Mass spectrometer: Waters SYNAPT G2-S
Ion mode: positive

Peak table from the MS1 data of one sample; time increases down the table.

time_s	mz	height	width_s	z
259	128.953	2.8e2	1	-
259	183.113	3.0e2	3	-
259	136.062	2.8e2	3	-
259	171.149	2.5e2	2	-
260	768.123	3.0e2	3	-
260	150.113	4.0e2	1	-
260	82.998	3.6e2	2	-
260	194.117	5.8e2	4	-
262	767.608	2.6e2	2	-
263	428.037	5.0e2	1	-
263	768.113	4.2e2	1	-
263	128.953	2.3e2	1	-
263	126.022	2.3e2	3	-
264	240.987	2.8e2	1	-
264	149.022	2.4e2	1	-
264	767.121	4.6e2	1	-
265	170.130	3.2e2	1	-
265	183.113	2.9e2	3	-
265	508.002	2.4e2	2	-
266	111.092	3.7e2	3	-
266	240.985	2.3e2	2	-
266	136.062	3.7e2	6	-
266	767.614	2.6e2	6	-
266	124.028	2.3e2	1	-
267	170.128	2.4e2	3	-
268	194.118	4.8e2	4	-
268	197.128	2.2e2	3	-
268	767.113	5.6e2	5	1
269	214.955	2.9e2	4	-
271	149.024	3.5e2	3	-
271	280.100	3.6e2	3	-
273	768.123	2.9e2	1	-
273	82.998	4.1e2	2	-
273	214.955	2.5e2	2	-
273	767.118	4.0e2	1	-
273	217.108	3.6e2	1	-
274	136.063	2.9e2	1	-
275	111.091	3.5e2	1	-
275	183.111	2.4e2	1	-
276	707.102	2.2e2	4	-
